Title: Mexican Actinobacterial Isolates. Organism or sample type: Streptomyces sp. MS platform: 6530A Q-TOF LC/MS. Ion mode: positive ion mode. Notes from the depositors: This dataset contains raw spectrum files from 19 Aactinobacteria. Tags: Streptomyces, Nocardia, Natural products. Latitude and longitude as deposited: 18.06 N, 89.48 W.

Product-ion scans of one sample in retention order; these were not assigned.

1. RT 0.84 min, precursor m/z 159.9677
mz,intensity
56.945,17
97.968,100
100.930,30
128.944,6

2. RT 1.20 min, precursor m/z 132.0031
mz,intensity
72.938,100
90.902,12

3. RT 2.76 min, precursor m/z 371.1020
mz,intensity
101.060,100
207.033,28
245.087,6
266.992,25

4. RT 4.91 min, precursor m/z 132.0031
mz,intensity
57.067,11
67.056,23
72.934,10
90.930,100

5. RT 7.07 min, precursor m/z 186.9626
mz,intensity
55.935,40
96.962,100
101.942,84
108.954,10

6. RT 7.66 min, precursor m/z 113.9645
mz,intensity
72.935,100
73.049,65

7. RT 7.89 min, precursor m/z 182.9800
mz,intensity
97.880,12
97.971,100
98.343,6
141.950,13

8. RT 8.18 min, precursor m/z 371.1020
mz,intensity
73.046,100
131.081,22
266.997,19

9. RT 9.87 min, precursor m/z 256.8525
mz,intensity
57.071,89
81.071,48
89.059,48
143.095,100

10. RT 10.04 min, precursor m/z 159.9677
mz,intensity
56.942,17
95.050,18
97.970,100
100.933,18

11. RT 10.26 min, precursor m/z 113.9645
mz,intensity
72.088,15
72.937,100
113.962,23

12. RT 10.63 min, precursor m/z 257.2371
mz,intensity
55.056,12
55.084,6
81.072,71
95.081,39
102.094,11
103.073,17
123.113,26
145.047,100
202.108,31
203.104,23

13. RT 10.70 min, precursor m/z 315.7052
mz,intensity
102.089,41
102.548,15
123.120,100
192.947,5

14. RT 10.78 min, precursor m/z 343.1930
mz,intensity
123.124,32
138.542,100
208.980,19

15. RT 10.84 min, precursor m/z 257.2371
mz,intensity
55.058,47
62.059,47
81.070,6
85.063,40
102.090,100
146.049,33
169.100,31
184.164,15
202.100,48
245.141,57

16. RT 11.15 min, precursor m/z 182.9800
mz,intensity
81.070,17
97.969,100
98.167,4
98.528,7
100.960,13

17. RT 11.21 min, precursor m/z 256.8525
mz,intensity
81.074,4
102.090,100
123.113,31
145.048,29
151.896,10
202.101,54
245.158,23

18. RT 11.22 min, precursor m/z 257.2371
mz,intensity
81.072,100
84.085,8
103.095,8
123.118,32
145.056,49
157.173,8
201.173,4
202.102,41
227.136,20

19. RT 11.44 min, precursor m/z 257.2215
mz,intensity
85.066,26
87.047,11
95.086,17
102.090,100
103.092,15
123.113,24
143.089,70
202.107,64
211.079,11

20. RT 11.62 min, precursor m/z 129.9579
mz,intensity
56.941,16
77.037,41
83.093,34
88.927,100

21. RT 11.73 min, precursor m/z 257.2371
mz,intensity
57.070,54
58.069,48
102.092,100
123.115,100
146.053,7
202.103,28
234.180,58

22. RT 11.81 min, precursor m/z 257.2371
mz,intensity
81.069,9
85.101,36
97.068,18
102.092,28
107.010,42
135.911,6
184.163,6
193.134,100
202.101,8
227.083,8

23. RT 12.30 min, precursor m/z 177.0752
mz,intensity
69.035,100
116.975,55

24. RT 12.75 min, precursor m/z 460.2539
mz,intensity
62.058,12
81.067,10
84.078,27
102.090,100
159.060,7
160.038,4
313.074,4

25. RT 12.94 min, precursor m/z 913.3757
mz,intensity
97.028,8
127.033,43
145.057,11
160.070,7
177.076,100
282.711,4
294.711,6
539.380,16
549.935,16

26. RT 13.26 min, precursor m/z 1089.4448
mz,intensity
97.025,21
99.038,19
101.057,52
109.025,76
127.034,28
129.052,32
141.054,100
159.071,23
169.047,28
193.051,29

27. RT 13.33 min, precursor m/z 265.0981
mz,intensity
167.065,39
206.081,100
208.096,25
235.089,57
247.074,8

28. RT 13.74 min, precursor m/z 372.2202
mz,intensity
83.045,9
101.026,51
101.057,100
123.107,43
216.107,6
246.130,18
347.031,9

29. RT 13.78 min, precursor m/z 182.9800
mz,intensity
96.936,16
96.965,6
97.966,100
109.970,20
139.112,10

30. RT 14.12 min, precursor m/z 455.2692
mz,intensity
60.081,44
125.018,15
126.024,77
127.034,25
144.031,21
185.092,24
317.168,26
335.182,35
352.207,100
411.264,26

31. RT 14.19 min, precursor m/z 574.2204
mz,intensity
97.026,40
164.018,4
182.048,27
248.092,76
266.107,100
266.786,3
294.111,5
428.168,24
428.668,5
541.104,6

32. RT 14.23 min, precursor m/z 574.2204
mz,intensity
97.025,21
182.048,30
214.153,9
248.091,9
266.107,100
266.992,3
267.105,3

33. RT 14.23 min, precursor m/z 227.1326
mz,intensity
79.989,8
84.053,12
86.057,16
86.093,12
126.023,26
127.028,13
133.096,8
167.060,10
185.097,100
186.097,44

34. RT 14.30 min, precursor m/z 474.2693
mz,intensity
99.042,69
127.031,25
159.062,68
185.109,12
216.124,100
280.078,21
283.156,4
339.099,13

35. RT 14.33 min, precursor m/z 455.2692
mz,intensity
127.036,15
144.033,26
185.099,82
317.163,13
334.195,57
335.177,58
352.204,100
409.233,15
411.267,40
422.230,16

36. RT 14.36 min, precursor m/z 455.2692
mz,intensity
69.055,15
124.050,13
126.024,82
127.031,86
145.041,29
317.156,26
334.181,50
335.206,79
352.206,83
411.279,100

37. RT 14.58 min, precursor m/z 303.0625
mz,intensity
257.191,5
287.039,5
288.028,19
303.059,100

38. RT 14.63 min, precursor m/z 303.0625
mz,intensity
270.084,31
303.065,100

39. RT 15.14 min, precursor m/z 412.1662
mz,intensity
86.092,45
182.043,100
182.780,7
182.998,6
185.839,4
266.106,65

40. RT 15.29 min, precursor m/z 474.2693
mz,intensity
59.052,11
86.091,8
88.078,7
95.087,7
105.068,10
115.038,27
146.113,10
159.067,12
172.072,15
260.148,100

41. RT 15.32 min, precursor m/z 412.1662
mz,intensity
134.043,6
182.049,100
248.096,15
266.105,75

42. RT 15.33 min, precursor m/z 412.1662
mz,intensity
97.024,8
182.049,100
231.069,13
248.093,20
266.106,62
335.210,5

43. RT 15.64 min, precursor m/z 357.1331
mz,intensity
103.050,47
129.066,29
137.063,100
146.034,25
158.077,26
173.049,34
189.085,49
203.030,40
239.061,23
311.120,64

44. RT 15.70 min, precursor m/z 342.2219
mz,intensity
127.030,100
183.144,7
239.160,17

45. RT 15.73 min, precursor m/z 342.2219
mz,intensity
127.031,100
127.101,4
239.154,27
283.142,14
314.741,9

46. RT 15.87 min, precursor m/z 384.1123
mz,intensity
85.021,27
99.048,17
109.027,20
204.044,100
222.068,10
325.074,28

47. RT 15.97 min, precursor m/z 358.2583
mz,intensity
86.094,6
97.064,9
102.089,100
106.085,3
119.032,8
123.112,26
128.073,4
151.108,12
174.059,5

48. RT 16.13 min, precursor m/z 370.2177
mz,intensity
127.032,61
139.885,5
170.109,3
205.173,27
205.224,3
239.156,9
267.150,100
267.706,6

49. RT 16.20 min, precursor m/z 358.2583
mz,intensity
95.085,19
102.090,100
108.092,8
128.105,25
255.139,16

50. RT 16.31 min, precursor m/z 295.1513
mz,intensity
81.061,21
103.066,7
120.080,100
130.073,39
177.122,25
179.098,5
222.119,18
261.226,7
286.245,10

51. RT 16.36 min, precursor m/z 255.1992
mz,intensity
87.040,12
124.074,15
141.932,22
146.106,59
151.111,100
162.047,5
168.830,5
169.115,27
173.065,51

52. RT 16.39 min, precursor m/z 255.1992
mz,intensity
57.068,100
71.047,52
81.068,33
85.066,8
107.091,9
123.111,9
139.109,47
171.076,12

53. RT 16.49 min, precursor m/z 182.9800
mz,intensity
67.053,46
91.058,34
97.969,100
105.066,22
113.965,18

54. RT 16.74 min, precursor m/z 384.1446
mz,intensity
62.004,43
91.054,12
91.075,4
165.019,100
216.124,13
263.262,30
269.081,27
357.136,5

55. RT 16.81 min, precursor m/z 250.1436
mz,intensity
85.067,39
120.083,100
150.039,63
228.044,13

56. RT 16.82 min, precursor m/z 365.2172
mz,intensity
91.053,9
132.168,9
133.084,49
197.109,24
215.128,100
319.155,18
320.274,11

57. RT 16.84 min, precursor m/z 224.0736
mz,intensity
87.028,55
137.004,41
142.945,3
159.078,11
224.077,100

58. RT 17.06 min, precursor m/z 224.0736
mz,intensity
58.997,13
61.013,73
71.047,19
85.010,13
87.025,40
89.955,18
105.034,100
141.937,15
159.057,18
224.074,32

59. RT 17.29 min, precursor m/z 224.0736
mz,intensity
61.008,25
87.032,11
97.970,23
104.122,6
105.038,26
120.043,11
137.021,23
224.075,100

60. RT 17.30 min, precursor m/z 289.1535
mz,intensity
134.097,30
146.060,9
170.058,75
188.076,100
193.132,74

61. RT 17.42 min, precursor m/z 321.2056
mz,intensity
72.080,55
114.102,5
120.078,100
128.106,78
179.134,44
180.092,12
202.112,42
276.264,6
288.348,21
317.190,18

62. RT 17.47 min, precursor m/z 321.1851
mz,intensity
86.096,5
120.081,30
128.104,24
183.131,12
233.731,3
247.086,100
258.160,7

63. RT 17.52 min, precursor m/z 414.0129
mz,intensity
134.919,15
144.037,6
177.971,100
178.166,7
178.810,7
211.090,28
299.964,26
327.153,11
355.010,28
355.058,7

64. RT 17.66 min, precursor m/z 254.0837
mz,intensity
97.062,21
137.007,6
154.025,31
206.068,4
246.965,100
254.087,12

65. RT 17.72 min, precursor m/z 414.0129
mz,intensity
122.092,16
146.929,46
177.977,100
192.039,37
239.950,18
253.966,18
265.964,14
283.921,48
318.208,13
355.002,30

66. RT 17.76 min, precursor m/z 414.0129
mz,intensity
93.972,10
119.089,7
159.073,8
160.075,12
165.973,8
177.978,100
204.047,12
265.961,17
283.920,8
354.991,13

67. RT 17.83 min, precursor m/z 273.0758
mz,intensity
68.992,4
91.051,24
135.114,7
149.025,61
151.877,4
153.017,59
166.966,3
199.076,100
200.223,6
227.066,60

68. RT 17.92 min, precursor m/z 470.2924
mz,intensity
82.992,32
89.056,9
215.126,100
259.149,16
304.084,9
387.060,19
393.117,12

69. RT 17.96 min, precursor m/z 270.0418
mz,intensity
110.106,9
163.144,54
170.051,23
199.036,43
200.196,6
204.185,14
213.070,32
226.040,17
270.046,100

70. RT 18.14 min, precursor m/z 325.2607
mz,intensity
133.094,14
175.146,19
210.185,100
222.181,52
238.186,73

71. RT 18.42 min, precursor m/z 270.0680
mz,intensity
69.068,52
107.093,32
109.106,13
119.015,40
121.035,100
162.055,28
206.073,90

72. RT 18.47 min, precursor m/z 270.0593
mz,intensity
70.064,56
71.049,30
91.057,17
121.095,100
149.136,15
170.064,53
206.086,77
206.959,8

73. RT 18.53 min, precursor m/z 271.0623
mz,intensity
69.071,13
111.037,13
129.063,7
144.047,4
176.110,5
181.158,4
197.135,7
206.084,3
243.063,10
271.065,100

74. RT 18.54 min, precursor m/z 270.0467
mz,intensity
71.051,41
71.080,9
121.030,45
135.045,20
198.039,23
206.088,33
270.044,100

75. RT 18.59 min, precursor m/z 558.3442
mz,intensity
71.053,12
215.124,100
215.196,5
215.251,37
222.163,8
277.073,11
363.050,31
517.999,8

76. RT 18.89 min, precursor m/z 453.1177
mz,intensity
176.953,10
276.111,16
288.113,11
305.044,100
305.151,5
314.097,12
417.101,5
451.166,3

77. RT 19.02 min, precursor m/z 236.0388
mz,intensity
133.057,30
190.031,64
218.027,100
219.026,56

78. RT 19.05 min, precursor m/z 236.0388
mz,intensity
58.994,51
144.038,78
218.028,100
219.029,55
219.241,6

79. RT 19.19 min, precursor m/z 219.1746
mz,intensity
68.079,39
175.146,98
203.142,100
203.890,100

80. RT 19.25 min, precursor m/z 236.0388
mz,intensity
81.070,15
105.064,21
120.046,11
152.115,13
218.024,100
219.027,30
219.955,5
236.037,10

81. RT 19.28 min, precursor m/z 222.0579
mz,intensity
85.009,87
95.083,15
112.079,16
122.106,24
139.959,18
204.045,100
204.185,19
222.062,7

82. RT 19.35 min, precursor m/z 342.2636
mz,intensity
55.060,14
57.075,4
95.081,23
111.109,17
159.062,31
175.145,10
176.090,20
210.219,31
221.047,6
342.264,100

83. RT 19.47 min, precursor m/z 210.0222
mz,intensity
125.008,21
152.017,100
152.503,8
164.350,3

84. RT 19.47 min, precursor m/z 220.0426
mz,intensity
58.993,57
70.994,79
150.054,5
160.121,9
161.138,7
176.014,28
202.033,100
204.044,58

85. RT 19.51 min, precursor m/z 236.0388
mz,intensity
85.008,14
116.998,10
119.086,4
123.044,8
190.033,10
218.029,100

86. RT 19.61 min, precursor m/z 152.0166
mz,intensity
108.084,6
125.004,58
152.016,100

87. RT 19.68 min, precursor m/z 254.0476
mz,intensity
83.051,19
105.070,8
125.004,21
126.003,13
152.016,100
166.972,9

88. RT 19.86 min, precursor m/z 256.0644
mz,intensity
91.022,7
137.005,100
154.023,21
220.039,44
238.044,7

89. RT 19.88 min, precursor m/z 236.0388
mz,intensity
85.010,39
190.033,27
209.038,5
218.024,100
218.165,4

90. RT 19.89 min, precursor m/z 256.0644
mz,intensity
73.011,4
84.087,7
120.043,6
122.099,12
137.003,100
154.033,58
168.991,12
210.075,27
220.044,15

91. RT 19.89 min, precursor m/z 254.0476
mz,intensity
57.071,15
95.089,14
101.005,13
125.010,10
136.999,14
150.133,19
152.013,100
208.035,18
209.068,15
236.029,33

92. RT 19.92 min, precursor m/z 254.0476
mz,intensity
107.079,43
111.046,40
125.004,44
152.017,100
184.010,23
194.022,16

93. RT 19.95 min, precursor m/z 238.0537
mz,intensity
81.034,33
85.009,100
115.055,15
121.024,37
137.000,57
148.078,7
164.048,22
192.025,8
220.039,13
238.052,5

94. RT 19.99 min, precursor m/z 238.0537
mz,intensity
85.009,100
120.056,7
137.000,90
164.036,44
192.051,8
202.021,13
218.023,11
220.035,16

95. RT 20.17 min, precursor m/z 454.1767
mz,intensity
95.992,13
127.074,14
175.100,6
182.048,3
205.050,14
216.034,8
221.087,18
231.063,13
248.096,100
308.120,25

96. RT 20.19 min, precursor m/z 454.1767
mz,intensity
75.040,11
87.047,7
97.027,15
182.046,21
192.032,30
231.066,8
246.831,9
248.097,100
276.920,7
308.111,11

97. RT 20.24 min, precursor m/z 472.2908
mz,intensity
84.082,89
102.094,41
123.115,57
159.066,8
163.016,41
201.136,21
216.121,100
258.165,34
336.154,10
343.064,24

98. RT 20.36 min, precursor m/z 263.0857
mz,intensity
81.070,19
85.006,53
120.075,49
181.100,5
204.047,100

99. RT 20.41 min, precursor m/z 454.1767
mz,intensity
71.049,7
85.066,25
89.057,9
194.043,19
218.048,18
221.083,17
248.095,100
308.135,3
308.947,3

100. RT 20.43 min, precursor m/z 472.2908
mz,intensity
101.024,100
102.091,32
123.122,99
158.084,29
159.068,100
176.093,17
201.118,27
216.124,81
258.167,42
258.970,14
